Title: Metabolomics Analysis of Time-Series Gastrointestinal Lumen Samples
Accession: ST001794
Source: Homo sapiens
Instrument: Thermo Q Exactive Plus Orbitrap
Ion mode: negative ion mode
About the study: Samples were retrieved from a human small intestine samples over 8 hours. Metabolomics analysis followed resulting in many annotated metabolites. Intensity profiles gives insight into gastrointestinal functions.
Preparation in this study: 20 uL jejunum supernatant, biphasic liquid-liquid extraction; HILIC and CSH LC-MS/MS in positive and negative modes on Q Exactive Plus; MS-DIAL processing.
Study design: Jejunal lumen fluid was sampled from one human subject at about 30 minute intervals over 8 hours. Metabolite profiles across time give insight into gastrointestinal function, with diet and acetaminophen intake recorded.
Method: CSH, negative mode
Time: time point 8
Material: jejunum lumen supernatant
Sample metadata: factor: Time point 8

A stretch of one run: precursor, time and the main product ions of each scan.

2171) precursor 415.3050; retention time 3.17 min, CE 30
123.003 | 2003; 279.234 | 3930; 314.872 | 9999; 378.864 | 2851

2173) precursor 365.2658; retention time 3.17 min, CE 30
283.263 | 9999; 365.266 | 1914

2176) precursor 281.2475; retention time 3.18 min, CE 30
70.310 | 124; 281.247 | 9999

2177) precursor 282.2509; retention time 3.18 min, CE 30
70.561 | 125; 196.727 | 222; 282.251 | 9999

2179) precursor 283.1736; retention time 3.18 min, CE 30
70.814 | 9999

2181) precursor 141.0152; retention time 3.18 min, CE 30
112.169 | 9189; 129.813 | 9999; 131.181 | 8822

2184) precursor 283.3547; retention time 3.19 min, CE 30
283.186 | 77; 283.263 | 9999; 283.321 | 68; 283.336 | 61

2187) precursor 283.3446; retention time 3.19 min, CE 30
70.814 | 9999

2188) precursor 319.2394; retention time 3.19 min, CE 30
106.537 | 1860; 119.759 | 2036; 134.552 | 2134; 152.665 | 2085; 153.025 | 2137
173.385 | 2162; 198.706 | 9999; 221.106 | 2002; 304.205 | 2500

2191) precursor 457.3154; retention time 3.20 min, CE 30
78.905 | 765; 154.946 | 8691; 172.956 | 9999; 276.830 | 1038; 284.264 | 939
304.204 | 1742

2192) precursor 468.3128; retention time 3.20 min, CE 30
184.041 | 219; 283.263 | 9999

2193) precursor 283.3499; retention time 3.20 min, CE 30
70.814 | 9999

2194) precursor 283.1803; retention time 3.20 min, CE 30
70.814 | 9999

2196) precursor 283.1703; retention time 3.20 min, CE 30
283.187 | 108; 283.263 | 9999; 283.321 | 66

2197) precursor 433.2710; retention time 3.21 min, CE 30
127.000 | 3191; 139.029 | 2041; 283.262 | 9999; 351.249 | 6357; 365.266 | 2113

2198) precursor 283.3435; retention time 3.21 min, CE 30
283.186 | 77; 283.263 | 9999; 283.321 | 71; 283.337 | 72

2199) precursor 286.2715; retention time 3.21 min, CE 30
71.566 | 130; 286.272 | 9999

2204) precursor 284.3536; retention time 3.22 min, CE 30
71.065 | 9999; 71.070 | 6045

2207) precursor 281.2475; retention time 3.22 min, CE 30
70.310 | 125; 281.247 | 9999

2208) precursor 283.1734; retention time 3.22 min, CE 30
70.814 | 9999

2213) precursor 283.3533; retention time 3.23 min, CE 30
70.814 | 9999

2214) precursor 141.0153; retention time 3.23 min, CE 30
71.238 | 8227; 72.651 | 9804; 80.702 | 9999; 85.379 | 9149; 108.403 | 8700
109.535 | 9218; 117.038 | 9428

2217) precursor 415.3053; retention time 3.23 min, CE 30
76.890 | 5014; 199.483 | 9999; 267.346 | 5268; 314.871 | 6674; 329.473 | 5624

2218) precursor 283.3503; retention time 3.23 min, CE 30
70.814 | 9999

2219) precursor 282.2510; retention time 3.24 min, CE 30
70.561 | 128; 282.251 | 9999

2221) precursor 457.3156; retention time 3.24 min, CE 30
154.946 | 7714; 172.956 | 9999; 283.263 | 2096

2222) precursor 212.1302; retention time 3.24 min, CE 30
92.049 | 2737; 134.026 | 556; 136.042 | 2162; 141.000 | 2891; 146.096 | 4306
148.112 | 9999; 156.011 | 1992; 197.812 | 690; 212.134 | 733

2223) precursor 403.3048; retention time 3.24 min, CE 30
72.054 | 4505; 75.060 | 5040; 77.067 | 4785; 79.888 | 5012; 90.864 | 6046
145.138 | 5429; 161.010 | 5782; 173.840 | 5154; 202.947 | 9480; 276.037 | 5839
283.265 | 9999; 331.268 | 7315; 344.081 | 7449; 387.278 | 5121

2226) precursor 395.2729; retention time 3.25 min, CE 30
71.110 | 2390; 91.665 | 1888; 110.077 | 1748; 134.601 | 2169; 170.445 | 1878
198.191 | 9999; 304.215 | 2507

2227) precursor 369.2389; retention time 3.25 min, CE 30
70.791 | 5062; 323.332 | 9999

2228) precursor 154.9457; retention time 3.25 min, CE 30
72.991 | 103; 154.946 | 9999

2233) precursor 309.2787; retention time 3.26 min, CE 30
309.167 | 67; 309.278 | 9999; 309.345 | 61; 309.365 | 113

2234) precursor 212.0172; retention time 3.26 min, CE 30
92.049 | 3009; 136.042 | 2184; 141.000 | 3188; 146.096 | 4465; 148.112 | 9999
156.011 | 2266

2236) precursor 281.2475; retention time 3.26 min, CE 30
70.310 | 113; 281.247 | 9999

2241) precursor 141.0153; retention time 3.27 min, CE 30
73.485 | 8114; 123.881 | 9999

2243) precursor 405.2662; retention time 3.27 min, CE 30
309.279 | 9999

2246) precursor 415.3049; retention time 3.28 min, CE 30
158.186 | 8437; 225.192 | 7948; 241.084 | 9999; 243.181 | 7704; 271.089 | 7475

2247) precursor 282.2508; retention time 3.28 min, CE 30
70.561 | 137; 282.251 | 9999

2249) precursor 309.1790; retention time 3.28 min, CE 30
77.317 | 9999

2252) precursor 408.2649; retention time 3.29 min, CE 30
197.935 | 412; 309.279 | 2890; 310.282 | 9999

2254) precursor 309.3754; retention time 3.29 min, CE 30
77.318 | 9999

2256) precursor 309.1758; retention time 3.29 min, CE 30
77.318 | 9999

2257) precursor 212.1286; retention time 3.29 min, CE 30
92.049 | 2611; 134.027 | 679; 136.042 | 2183; 141.000 | 3158; 146.096 | 4809
148.112 | 9999; 156.011 | 2351

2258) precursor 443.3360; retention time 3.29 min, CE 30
71.587 | 3542; 112.519 | 3752; 199.007 | 8144; 199.029 | 9999

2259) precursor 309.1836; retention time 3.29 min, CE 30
309.174 | 55; 309.191 | 72; 309.279 | 9999; 309.345 | 66; 309.362 | 78

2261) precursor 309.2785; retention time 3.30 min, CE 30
77.318 | 147; 309.279 | 9999

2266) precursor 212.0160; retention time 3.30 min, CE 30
92.049 | 3350; 134.027 | 692; 136.042 | 2530; 141.000 | 3037; 146.096 | 4389
148.112 | 9999; 156.011 | 2335; 197.173 | 658

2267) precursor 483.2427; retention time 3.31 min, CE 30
154.946 | 7065; 172.956 | 9999; 197.927 | 528; 309.278 | 2412

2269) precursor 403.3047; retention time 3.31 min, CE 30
117.035 | 2863; 203.131 | 935; 230.202 | 790; 313.253 | 875; 403.308 | 9999

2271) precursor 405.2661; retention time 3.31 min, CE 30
309.279 | 9999

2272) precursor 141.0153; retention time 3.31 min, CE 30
96.773 | 9999; 137.925 | 9657

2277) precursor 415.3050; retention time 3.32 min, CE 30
102.990 | 1535; 286.173 | 1745; 314.873 | 9999; 378.864 | 3515

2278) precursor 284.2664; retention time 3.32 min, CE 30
71.065 | 104; 71.069 | 76; 284.267 | 9999

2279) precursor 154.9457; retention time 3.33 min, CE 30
72.992 | 130; 154.946 | 9999

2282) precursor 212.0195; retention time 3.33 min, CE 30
92.049 | 3080; 134.027 | 602; 136.042 | 2253; 141.000 | 3370; 146.096 | 4683
148.112 | 9999; 156.011 | 2072

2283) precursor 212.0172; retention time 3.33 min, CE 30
92.049 | 3028; 134.027 | 597; 136.042 | 2063; 141.000 | 3236; 146.096 | 4575
148.112 | 9999; 156.011 | 2039

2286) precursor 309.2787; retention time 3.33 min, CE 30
77.318 | 118; 309.279 | 9999

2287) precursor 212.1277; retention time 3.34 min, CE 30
92.049 | 3198; 134.027 | 489; 136.042 | 2684; 141.000 | 3562; 146.096 | 5539
148.111 | 9999; 156.011 | 2136

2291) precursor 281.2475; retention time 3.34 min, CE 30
70.310 | 139; 281.247 | 9999

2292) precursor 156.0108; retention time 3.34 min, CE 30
78.972 | 168; 79.979 | 335; 92.049 | 4680; 156.011 | 9999
